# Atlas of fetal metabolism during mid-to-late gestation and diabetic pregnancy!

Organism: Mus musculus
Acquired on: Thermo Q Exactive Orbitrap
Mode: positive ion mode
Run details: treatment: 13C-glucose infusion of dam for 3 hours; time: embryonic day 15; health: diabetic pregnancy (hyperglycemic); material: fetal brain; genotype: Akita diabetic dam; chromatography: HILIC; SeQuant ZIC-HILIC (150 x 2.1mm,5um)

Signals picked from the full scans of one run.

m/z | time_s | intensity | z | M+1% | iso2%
212.0324 | 164 | 1.8e4 | - | - | -
291.1901 | 164 | 1.5e4 | - | - | -
104.0823 | 164 | 1.3e4 | - | - | -
104.0723 | 164 | 1.3e4 | - | - | -
306.2170 | 164 | 1.2e4 | - | - | -
146.0265 | 167 | 2.2e5 | - | - | -
262.0229 | 167 | 1.3e5 | - | - | -
193.0941 | 167 | 1.0e5 | - | - | -
380.0853 | 167 | 7.6e4 | - | - | -
209.0681 | 167 | 5.0e4 | - | - | -
316.1604 | 167 | 3.0e4 | - | - | -
128.9531 | 167 | 2.5e4 | - | - | -
148.0333 | 167 | 2.5e4 | - | - | -
148.0223 | 167 | 1.7e4 | - | - | -
81.0450 | 167 | 1.5e4 | - | - | -
280.1277 | 167 | 1.3e4 | - | - | -
112.0756 | 167 | 1.1e4 | - | - | -
212.0903 | 171 | 2.1e5 | - | - | -
271.0735 | 171 | 4.1e4 | - | - | -
164.0663 | 171 | 3.9e4 | - | - | -
256.0580 | 171 | 3.6e4 | - | - | -
115.0501 | 171 | 2.3e4 | - | - | -
251.0535 | 171 | 1.5e4 | - | - | -
139.0749 | 171 | 1.4e4 | - | - | -
226.1064 | 171 | 1.2e4 | - | - | -
166.9744 | 171 | 1.0e4 | - | - | -
304.2984 | 174 | 4.3e4 | - | - | -
145.0684 | 174 | 3.9e4 | - | - | -
188.0912 | 174 | 3.4e4 | - | - | -
274.1749 | 174 | 2.4e4 | - | - | -
170.0806 | 174 | 2.4e4 | - | - | -
173.0802 | 174 | 2.2e4 | - | - | -
233.1503 | 174 | 1.8e4 | - | - | -
237.1702 | 174 | 1.5e4 | - | - | -
104.0590 | 174 | 1.4e4 | - | - | -
171.0876 | 174 | 1.3e4 | - | - | -
137.1320 | 174 | 1.3e4 | - | - | -
169.0602 | 177 | 9.5e4 | - | - | -
212.1308 | 177 | 7.1e4 | - | - | -
219.1331 | 177 | 6.5e4 | - | - | -
232.1169 | 177 | 2.9e4 | - | - | -
232.1414 | 177 | 2.6e4 | - | - | -
164.0369 | 177 | 2.5e4 | - | - | -
279.1327 | 177 | 2.3e4 | - | - | -
374.3248 | 177 | 2.2e4 | - | - | -
147.0299 | 177 | 2.2e4 | - | - | -
232.1949 | 177 | 1.9e4 | - | - | -
243.1365 | 177 | 1.5e4 | - | - | -
145.0966 | 177 | 1.1e4 | - | - | -
261.1434 | 177 | 1.1e4 | - | - | -
95.0605 | 177 | 1.1e4 | - | - | -
231.1231 | 177 | 9.9e3 | - | - | -
286.1021 | 180 | 1.2e5 | 1 | 12 | -
240.1009 | 180 | 1.1e5 | 1 | 20 | -
309.3249 | 180 | 7.6e4 | 1 | 25 | -
189.1227 | 180 | 5.4e4 | - | - | -
154.0604 | 180 | 3.9e4 | - | - | -
219.0177 | 180 | 3.7e4 | - | - | -
212.0803 | 180 | 3.5e4 | - | - | -
178.0526 | 180 | 2.7e4 | - | - | -
377.1439 | 180 | 2.4e4 | - | - | -
254.1009 | 180 | 2.3e4 | - | - | -
269.1595 | 180 | 1.9e4 | - | - | -
118.1225 | 180 | 1.6e4 | - | - | -
308.0837 | 180 | 1.5e4 | - | - | -
221.0145 | 180 | 1.3e4 | - | - | -
160.0598 | 180 | 1.3e4 | - | - | -
117.0657 | 180 | 9.8e3 | - | - | -
148.1326 | 183 | 8.5e4 | - | - | -
150.0544 | 183 | 6.5e4 | - | - | -
220.1274 | 183 | 5.7e4 | - | - | -
232.1907 | 183 | 2.9e4 | - | - | -
223.1070 | 183 | 2.7e4 | - | - | -
462.1495 | 183 | 2.6e4 | - | - | -
229.0811 | 183 | 2.3e4 | - | - | -
261.0274 | 183 | 2.3e4 | - | - | -
236.1118 | 183 | 1.6e4 | - | - | -
143.1538 | 183 | 1.2e4 | - | - | -
151.0609 | 186 | 1.4e5 | - | - | -
206.0804 | 186 | 1.4e5 | 1 | 12 | -
312.1287 | 186 | 9.9e4 | - | - | -
224.0907 | 186 | 3.6e4 | - | - | -
232.1656 | 186 | 2.0e4 | - | - | -
99.0554 | 186 | 1.2e4 | - | - | -
166.0889 | 186 | 1.1e4 | - | - | -
283.1024 | 190 | 2.2e5 | 1 | 14 | -
168.1013 | 190 | 4.0e4 | - | - | -
305.0842 | 190 | 2.3e4 | - | - | -
164.0912 | 190 | 2.2e4 | - | - | -
316.1490 | 190 | 1.8e4 | - | - | -
232.0588 | 190 | 1.4e4 | - | - | -
225.0895 | 190 | 1.3e4 | - | - | -
220.0806 | 193 | 1.4e5 | - | - | -
260.1595 | 193 | 2.6e4 | - | - | -
206.0475 | 193 | 1.6e4 | - | - | -
242.0583 | 193 | 1.5e4 | - | - | -
386.1653 | 193 | 1.5e4 | - | - | -
180.0869 | 193 | 1.5e4 | - | - | -
85.0279 | 193 | 1.3e4 | - | - | -
219.0881 | 193 | 1.3e4 | - | - | -
